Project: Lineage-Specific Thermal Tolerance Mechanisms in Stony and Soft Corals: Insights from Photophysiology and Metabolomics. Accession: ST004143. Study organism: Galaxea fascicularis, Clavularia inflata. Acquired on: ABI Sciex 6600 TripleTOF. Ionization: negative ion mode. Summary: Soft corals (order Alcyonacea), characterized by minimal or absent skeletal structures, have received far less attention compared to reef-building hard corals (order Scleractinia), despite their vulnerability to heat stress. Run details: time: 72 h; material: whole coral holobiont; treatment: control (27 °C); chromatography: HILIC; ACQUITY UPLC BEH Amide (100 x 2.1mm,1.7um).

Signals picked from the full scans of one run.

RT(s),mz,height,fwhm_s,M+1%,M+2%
187,158.871,7.7e5,3,-,-
187,89.024,6.9e5,23,-,-
187,256.023,6.6e5,7,-,-
187,183.042,6.5e5,52,-,-
187,268.948,6.0e5,3,-,-
188,155.911,1.2e7,3,-,-
188,500.278,6.6e6,3,31,-
188,112.015,4.2e6,83,-,-
188,98.025,3.9e6,50,-,-
188,552.310,3.4e6,3,26,-
188,275.936,3.0e6,3,-,-
188,273.939,3.0e6,3,-,-
188,156.912,2.6e6,5,-,-
188,135.895,2.6e6,10,-,-
188,168.914,2.5e6,5,-,-
188,127.015,1.6e6,62,-,-
188,618.181,1.5e6,3,-,-
188,303.233,1.5e6,4,-,-
188,112.922,1.3e6,15,-,-
188,123.902,1.3e6,5,-,-
188,132.900,1.1e6,11,-,-
188,294.974,1.1e6,3,-,-
188,137.892,1.1e6,8,-,-
188,230.997,1.1e6,53,-,-
188,94.005,8.8e5,58,-,-
188,125.900,8.0e5,6,-,-
188,161.995,7.5e5,57,-,-
188,114.921,5.9e5,4,-,-
188,157.908,1.1e7,3,14,27
188,90.010,6.7e6,68,-,-
188,176.981,3.5e6,11,16,51
188,182.930,3.5e6,3,-,-
188,205.000,3.3e6,85,-,-
188,152.937,3.2e6,5,-,-
188,154.934,2.7e6,5,-,-
188,178.927,2.6e6,3,-,-
188,180.924,2.5e6,3,-,-
188,105.046,2.4e6,107,-,-
188,205.946,1.8e6,3,-,-
188,170.911,1.8e6,5,-,-
188,184.927,1.6e6,3,-,-
188,142.041,1.4e6,96,-,-
188,139.897,1.3e6,25,-,-
188,167.837,1.2e6,11,-,-
188,171.068,1.1e6,76,-,-
188,209.082,1.1e6,5,-,-
188,229.971,9.5e5,3,-,-
188,161.842,9.0e5,5,-,-
188,171.832,8.8e5,12,-,-
188,159.845,8.6e5,4,-,-
188,156.931,8.3e5,6,-,-
188,165.837,7.5e5,3,-,-
188,207.943,7.3e5,3,-,-
188,141.895,7.2e5,19,-,-
188,163.840,7.1e5,5,-,-
188,208.063,7.0e5,58,-,-
188,72.009,6.9e5,182,-,-
188,231.018,6.9e5,3,-,-
188,100.999,6.3e5,26,-,-
188,195.041,6.3e5,26,-,-
188,197.083,5.8e5,19,-,-
189,91.030,1.1e7,43,-,-
189,136.892,7.2e6,12,-,-
189,93.009,6.1e6,152,-,-
189,89.014,4.3e6,92,-,-
189,192.959,3.3e6,11,-,-
189,117.021,2.3e6,109,-,-
189,134.036,2.1e6,182,-,-
189,246.990,1.8e6,3,-,-
189,169.834,1.5e6,13,-,-
189,227.997,1.1e6,39,-,-
189,168.031,9.9e5,48,-,-
189,121.052,8.1e5,78,-,-
189,159.966,8.0e5,12,-,-
189,97.004,6.5e5,18,-,-
189,193.000,5.9e5,46,-,-
190,79.030,5.5e6,7,-,-
190,436.283,1.9e6,3,-,-
190,118.965,1.8e6,54,-,-
190,248.987,1.3e6,3,-,-
190,98.976,8.6e5,31,-,-
190,136.015,8.4e5,181,-,-
190,121.041,6.2e5,84,-,-
190,279.970,2.6e6,4,13,-
190,153.067,2.1e6,7,-,-
190,302.986,1.1e6,3,-,-
190,522.393,1.0e6,3,-,-
190,136.976,9.8e5,3,-,-
190,155.866,9.4e5,9,-,-
190,268.929,7.6e5,3,-,-
190,110.961,7.1e5,3,-,-
191,276.995,4.4e6,3,17,-
191,412.986,3.1e6,3,-,-
191,216.987,2.1e6,3,-,-
191,292.973,1.9e6,4,-,-
191,434.968,1.6e6,3,-,-
191,153.869,1.5e6,11,-,-
191,226.972,1.3e6,3,-,-
191,256.945,1.2e6,3,-,-
191,124.004,6.7e5,13,-,-
191,371.048,6.2e5,3,-,-
192,107.025,1.2e7,4,6,3
192,151.015,8.9e6,3,-,-
192,508.377,2.4e6,4,28,-
192,655.519,2.0e6,4,46,-
192,582.414,1.0e6,3,-,-
192,195.811,1.3e6,13,-,-
192,86.001,1.0e6,108,-,-
192,283.264,7.4e5,46,-,-
192,198.078,5.7e5,72,-,-
193,551.383,1.3e7,3,30,5
193,544.354,7.4e6,3,29,35
193,115.051,2.9e6,186,-,-
193,476.351,1.5e6,3,-,-
193,423.288,1.4e6,3,-,-
193,120.962,6.6e5,48,-,-
193,71.279,6.2e5,3,-,-
193,106.041,9.9e6,17,6,3
193,87.020,7.5e6,33,-,-
193,580.399,3.2e6,3,27,-
193,627.487,2.6e6,4,48,-
193,124.052,2.5e6,187,-,-
193,506.362,1.9e6,3,-,-
193,136.052,1.2e6,76,-,-
193,132.057,1.1e6,62,-,-
193,629.502,9.9e5,3,-,-
193,427.138,7.7e5,5,-,-
193,506.326,7.0e5,5,-,-
193,117.029,5.9e5,49,-,-
194,480.346,1.0e7,3,26,6
194,554.383,5.4e6,4,30,-
194,500.278,2.8e6,3,25,-
194,120.057,2.2e6,108,-,-
194,537.368,2.2e6,3,-,-
194,157.052,2.2e6,115,-,-
194,119.036,2.1e6,117,-,-
194,299.034,1.9e6,5,-,-
194,229.003,1.8e6,3,-,-
194,462.335,1.5e6,3,-,-
194,530.339,1.1e6,3,-,-
194,164.047,1.1e6,117,-,-
194,566.383,7.4e5,3,-,-
194,139.051,6.8e5,90,-,-
194,155.036,6.4e5,64,-,-
194,277.050,5.9e5,3,-,-
194,160.052,5.8e5,83,-,-
195,213.025,2.0e6,3,-,-
195,73.041,1.0e6,184,-,-
195,114.056,6.8e5,4,-,-
195,99.020,1.2e7,3,-,-
195,135.020,6.5e6,87,-,-
195,82.041,4.5e6,21,-,-
195,192.030,1.7e6,19,-,-
195,939.512,7.0e5,5,52,-
196,478.294,5.3e6,3,21,-
196,540.367,2.0e6,3,42,-
196,208.000,7.6e5,58,-,-
197,126.970,7.8e6,107,-,-
197,113.036,2.4e6,257,-,-
197,480.310,8.5e5,7,-,-
197,79.030,5.5e6,30,-,-
197,109.041,2.4e6,184,-,-
197,100.004,2.2e6,191,-,-
197,122.000,1.9e6,104,-,-
197,160.025,1.5e6,4,-,-
197,86.025,1.3e6,89,-,-
197,434.304,8.6e5,3,-,-
198,548.319,7.3e5,3,-,-
198,216.981,7.2e5,63,-,-
199,143.071,9.0e5,4,-,-
199,173.047,6.1e5,28,-,-
199,452.315,6.5e6,3,26,-
199,425.375,5.2e6,3,22,-
199,671.514,3.6e6,4,40,-
199,168.005,5.7e5,13,-,-
200,99.020,1.2e7,13,-,-
200,211.995,6.7e5,20,-,-
201,657.498,1.1e7,4,44,10
201,411.359,3.3e6,3,28,-
201,118.041,2.1e6,109,-,-
201,195.067,1.8e6,6,-,-
201,438.299,1.6e6,3,-,-
201,643.483,1.5e6,3,35,-
202,486.250,3.2e6,3,30,-
202,212.057,3.1e6,3,-,-
202,303.233,2.6e6,3,-,-
202,120.009,2.5e6,3,-,-
202,166.015,1.7e6,3,-,-
202,166.051,1.4e6,3,-,-
202,308.089,1.3e6,3,-,-
202,284.078,1.2e6,4,-,-
202,240.088,1.1e6,3,-,-
202,470.255,8.6e5,2,-,-
202,290.115,8.1e5,4,-,-
202,191.046,7.6e5,4,-,-
202,237.089,7.6e5,3,-,-
202,238.036,7.1e5,6,-,-
202,177.067,6.3e5,5,-,-
202,213.077,6.3e5,6,-,-
202,122.996,6.2e5,5,-,-
203,397.344,8.7e6,3,21,-
203,159.068,6.9e5,64,-,-
203,264.055,6.6e5,5,-,-
203,269.089,5.7e5,4,-,-
203,106.041,9.2e6,5,-,-
203,301.042,8.5e5,3,-,-
203,258.955,6.9e5,3,-,-
203,317.078,6.9e5,48,-,-
203,317.019,6.4e5,3,-,-
204,907.570,2.2e6,4,52,-
204,267.047,8.8e5,22,-,-
204,147.068,5.8e5,58,-,-
205,479.326,9.5e5,5,-,-
205,383.328,7.3e5,3,-,-
205,893.554,7.3e5,3,-,-
205,966.644,6.0e5,3,-,-
205,201.021,5.7e5,9,-,-
205,128.892,1.2e6,4,-,-
205,494.222,5.8e5,9,37,-
206,309.101,1.3e6,4,-,-
206,725.376,9.6e5,5,45,-
206,879.539,9.5e5,3,65,-
207,450.335,6.3e6,3,26,-
207,230.024,7.2e5,3,-,-
207,239.059,5.7e5,3,-,-
208,106.041,8.7e6,24,-,-
208,256.023,3.7e6,4,9,32
208,436.320,1.4e6,3,-,-
208,236.068,6.2e5,10,-,-
209,112.004,8.3e5,7,-,-
209,306.120,8.9e6,5,11,-
209,231.087,1.4e6,5,-,-
209,259.013,1.1e6,3,-,-
209,263.114,6.1e5,5,-,-
210,190.036,1.8e6,4,-,-
211,912.606,9.7e5,3,50,-
211,196.029,6.6e5,5,-,-
212,82.041,4.3e6,7,-,-
212,122.025,3.2e6,2,-,-
212,653.376,1.7e6,3,34,-
213,110.036,6.7e6,186,-,-
213,94.981,3.0e6,5,-,-
213,236.991,2.6e6,52,19,13
213,397.135,2.4e6,3,-,-
213,245.078,2.3e6,3,-,-
213,415.146,2.0e6,3,-,-
213,671.329,1.6e6,3,47,-
213,79.957,8.7e5,4,-,-
213,252.970,6.5e5,3,-,-
213,156.001,6.3e5,3,-,-
213,673.344,6.5e6,3,37,19
213,733.365,1.3e6,3,34,-
213,699.360,1.3e6,3,-,-
213,709.322,6.7e5,3,-,-
214,264.036,1.1e6,4,-,-
214,280.014,7.6e5,3,-,-
214,78.035,6.0e5,3,-,-
216,469.402,1.5e6,3,36,-
217,325.108,4.3e6,5,12,-
217,130.889,1.8e6,7,-,-
217,155.911,1.4e6,6,-,-
217,467.386,1.0e6,4,-,-
217,132.886,6.3e5,12,-,-
217,455.386,5.5e6,3,31,-
217,182.930,1.9e6,7,-,-
217,157.908,1.0e6,7,-,-
217,209.949,9.9e5,5,-,-
217,151.026,9.7e5,10,-,-
217,184.927,7.7e5,5,-,-
218,564.367,1.2e7,3,33,7
218,465.370,1.7e6,3,-,-
218,128.892,1.6e6,6,-,-
218,423.288,9.8e5,3,-,-
219,241.119,3.2e6,3,-,-
219,333.073,2.9e6,12,17,-
219,449.304,2.3e6,3,28,-
219,242.067,1.0e6,33,-,-
219,260.078,9.8e5,32,-,-
219,599.359,1.0e6,3,-,-
219,80.917,8.8e5,11,-,-
219,78.919,7.5e5,13,-,-
219,523.374,6.4e5,3,-,-
219,583.382,6.3e5,3,-,-
220,99.020,1.1e7,15,-,-
220,550.352,2.6e6,3,34,-
220,439.354,2.4e6,3,-,-
220,225.036,9.6e5,8,-,-
221,87.020,6.3e6,17,-,-
221,82.030,3.8e6,6,-,-
221,201.021,6.2e5,12,-,-
222,536.336,1.6e6,3,-,-
222,191.056,1.1e6,5,-,-
222,255.822,7.5e5,8,-,-
223,250.120,1.3e6,5,-,-
223,240.135,1.2e6,4,-,-
223,571.328,6.2e5,3,-,-
225,267.074,4.5e6,15,15,-
225,229.131,9.1e5,3,-,-
225,411.323,6.7e5,3,-,-
225,133.041,5.7e5,177,-,-
225,399.323,1.0e7,3,24,-
225,196.029,1.3e6,4,-,-
225,257.819,7.7e5,9,-,-
226,116.025,5.5e6,14,-,-
226,82.030,3.5e6,3,-,-
226,240.088,9.8e5,16,-,-
226,308.089,6.1e5,19,-,-
226,223.036,5.7e5,28,-,-
227,292.104,6.8e5,4,-,-
227,231.062,6.4e5,5,-,-
227,120.031,6.3e5,180,-,-
227,79.030,4.5e6,9,-,-
227,439.304,8.2e5,4,-,-
227,114.056,8.0e5,3,-,-
228,194.906,7.2e5,22,-,-
229,187.010,3.0e6,44,20,-
229,202.987,2.5e6,52,-,-
229,344.999,8.2e5,36,-,-
229,191.046,6.8e5,22,-,-
231,87.009,3.5e6,7,-,-
231,481.294,8.0e5,7,-,-
231,112.040,5.1e6,17,-,-
232,216.998,9.2e5,12,-,-
233,164.035,5.7e5,25,-,-
233,152.039,3.6e6,3,-,-
233,472.234,8.4e5,4,-,-
234,79.030,4.4e6,3,-,-
234,212.057,2.4e6,26,11,-
234,166.015,1.4e6,22,-,-
234,181.062,1.2e6,11,-,-
235,99.020,1.1e7,14,-,-
235,137.072,6.9e5,8,-,-
235,1079.782,6.3e5,3,78,-
235,307.042,5.9e5,7,-,-
235,237.089,5.7e5,24,-,-
236,194.906,8.0e5,6,-,-
237,510.320,4.7e6,6,29,-
237,423.288,1.9e6,7,23,-
238,599.321,1.1e6,3,-,-
239,152.039,2.8e6,4,-,-
239,231.062,1.3e6,3,-,-
239,191.020,1.1e6,9,-,-
240,256.086,1.3e7,4,10,4
240,99.020,1.1e7,8,-,-
240,136.991,6.9e6,4,7,-
240,87.020,6.0e6,7,-,-
240,116.025,5.0e6,15,-,-
240,239.071,3.3e6,3,-,-
240,80.965,2.9e6,4,-,-
240,279.003,2.4e6,5,22,-
240,294.981,2.2e6,4,-,-
240,197.013,1.5e6,4,-,-
240,356.981,1.1e6,3,-,-
240,234.039,1.0e6,5,-,-
240,259.061,1.0e6,4,-,-
240,436.992,9.1e5,5,-,-
240,79.957,8.5e5,5,-,-
240,179.997,7.3e5,3,-,-
241,112.040,4.2e6,5,-,-
241,232.042,2.8e6,4,-,-
241,290.115,8.6e5,26,-,-
241,353.139,7.5e5,3,-,-
241,452.211,5.8e5,9,-,-
241,160.041,9.7e5,18,-,-
243,156.067,1.6e6,12,-,-
243,92.928,6.4e5,4,-,-
244,82.030,3.3e6,12,-,-
245,228.147,8.7e5,3,-,-
245,151.051,1.1e6,11,-,-
245,386.086,1.1e6,3,-,-
245,413.105,7.7e5,3,-,-
246,112.040,4.4e6,5,6,-
246,120.009,1.3e6,5,-,-
246,124.040,1.2e6,33,-,-
246,284.078,7.2e5,10,-,-
246,87.020,5.6e6,8,-,-
246,236.068,2.6e6,5,12,-
247,112.015,3.0e6,4,-,-
248,116.929,3.2e6,4,-,-
248,168.015,9.7e5,84,-,-
249,183.016,1.4e6,5,-,-
250,82.030,3.0e6,3,-,-
250,142.051,1.5e6,9,-,-
251,99.020,1.0e7,8,-,-
251,301.027,1.2e6,48,-,-
252,166.995,1.3e6,21,-,-
255,379.004,8.6e5,22,42,-
255,385.920,6.7e5,7,-,-
256,174.002,6.1e5,20,-,-
256,167.013,2.0e6,5,-,-
257,79.030,3.9e6,4,6,-
258,98.025,8.0e6,11,5,-
258,227.006,3.6e6,3,-,-
258,256.059,1.9e6,3,-,-
258,140.010,1.3e6,3,-,-
258,134.895,1.0e6,12,-,-
258,259.013,7.9e5,3,-,-
258,116.929,3.9e6,11,-,-
258,122.976,1.2e6,40,-,-
258,258.056,6.3e5,3,-,-
